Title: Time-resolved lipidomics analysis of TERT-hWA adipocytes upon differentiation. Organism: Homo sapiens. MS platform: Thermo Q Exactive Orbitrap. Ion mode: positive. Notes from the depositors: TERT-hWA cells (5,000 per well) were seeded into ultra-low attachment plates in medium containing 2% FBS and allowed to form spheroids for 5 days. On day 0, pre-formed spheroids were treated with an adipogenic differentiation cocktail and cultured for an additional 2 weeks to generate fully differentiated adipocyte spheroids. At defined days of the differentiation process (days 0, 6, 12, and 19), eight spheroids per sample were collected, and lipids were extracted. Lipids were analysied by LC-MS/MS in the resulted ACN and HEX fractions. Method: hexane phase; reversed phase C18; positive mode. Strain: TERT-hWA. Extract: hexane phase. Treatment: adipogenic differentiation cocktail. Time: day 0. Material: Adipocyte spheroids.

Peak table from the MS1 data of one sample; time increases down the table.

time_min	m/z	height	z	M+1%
9.50	715.4453	1.1e5	-	-
9.50	572.4890	9.3e4	-	-
9.50	565.3877	5.7e4	-	-
9.50	375.0670	4.3e4	-	-
9.50	557.4462	4.2e4	-	-
9.50	400.2335	3.8e4	-	-
9.50	408.9187	3.7e4	-	-
9.50	340.9306	3.7e4	-	-
9.50	888.7680	3.7e4	-	-
9.50	496.8276	3.5e4	-	-
9.50	476.9063	3.1e4	-	-
9.55	640.5887	6.8e4	-	-
9.55	288.9557	4.7e4	-	-
9.55	276.1811	3.8e4	-	-
9.55	302.2330	3.6e4	-	-
9.55	548.4687	3.4e4	-	-
9.55	367.1734	3.3e4	-	-
9.59	507.3482	1.3e5	-	-
9.59	893.5972	7.8e4	-	-
9.59	888.6424	6.5e4	-	-
9.59	268.1548	4.8e4	-	-
9.59	399.2507	3.2e4	-	-
9.64	581.3974	1.3e5	-	-
9.64	776.8071	4.5e4	-	-
9.64	480.1586	3.3e4	-	-
9.68	525.3930	4.1e4	-	-
9.68	309.2839	3.1e4	-	-
9.68	625.8502	3.1e4	-	-
9.73	261.1102	6.2e4	-	-
9.73	343.1733	2.9e4	-	-
9.77	255.0591	2.3e5	-	-
9.77	332.2070	5.8e4	-	-
9.77	350.9876	5.5e4	-	-
9.77	433.3658	5.1e4	-	-
9.77	316.1757	3.6e4	-	-
9.77	310.2231	3.6e4	-	-
9.77	330.1703	3.1e4	-	-
9.82	351.0998	1.6e5	-	-
9.82	532.4714	1.0e5	-	-
9.82	510.4891	6.7e4	-	-
9.82	399.1787	4.4e4	-	-
9.82	281.1364	2.9e4	-	-
9.82	359.8593	2.8e4	-	-
9.82	297.1689	2.8e4	-	-
9.86	383.3314	6.5e4	-	-
9.86	267.1585	5.1e4	-	-
9.86	388.2549	4.1e4	-	-
9.86	440.8700	2.7e4	-	-
9.86	385.8735	2.7e4	-	-
9.91	558.4872	1.2e5	-	-
9.91	536.5049	9.3e4	-	-
9.91	540.4119	7.2e4	-	-
9.91	271.0331	7.1e4	-	-
9.91	268.2122	4.5e4	-	-
9.91	582.8630	3.1e4	-	-
9.91	628.1925	2.9e4	-	-
9.91	330.3007	2.6e4	-	-
9.95	555.3821	5.3e4	-	-
9.95	830.8088	3.3e4	-	-
9.95	346.0323	3.0e4	-	-
9.99	525.3010	1.1e5	-	-
9.99	478.1788	4.2e4	-	-
9.99	319.2848	2.8e4	-	-
10.04	311.1470	6.8e4	-	-
10.04	447.3808	6.2e4	-	-
10.04	470.4576	5.8e4	-	-
10.04	425.3996	5.6e4	-	-
10.04	442.4265	5.1e4	-	-
10.04	295.1520	4.4e4	-	-
10.04	954.7571	4.2e4	-	-
10.04	591.4016	3.7e4	-	-
10.04	742.7633	3.0e4	-	-
10.08	539.4082	1.8e5	-	-
10.08	580.4947	1.3e5	-	-
10.08	460.4734	5.6e4	-	-
10.08	787.8419	3.6e4	-	-
10.08	265.1802	3.2e4	-	-
10.13	692.4815	1.0e5	-	-
10.13	336.1291	1.0e5	-	-
10.13	651.8677	5.6e4	-	-
10.13	385.2356	4.8e4	-	-
10.13	268.1758	4.0e4	-	-
10.13	468.8909	3.8e4	-	-
10.13	541.4512	3.8e4	-	-
10.13	320.2437	3.1e4	-	-
10.13	273.1390	3.0e4	-	-
10.17	999.2909	1.8e5	1	89
10.17	517.4263	1.8e5	1	35
10.17	998.2905	1.8e5	-	-
10.17	615.4294	9.8e4	-	-
10.17	647.4237	9.8e4	1	41
10.17	626.8455	8.6e4	-	-
10.17	616.8166	8.6e4	-	-
10.17	360.3629	5.7e4	-	-
10.17	563.4869	4.9e4	-	-
10.17	709.8258	4.6e4	-	-
10.17	406.2444	3.5e4	-	-
10.17	418.8103	3.1e4	-	-
10.17	480.1586	3.0e4	-	-
10.22	317.1154	1.0e5	-	-
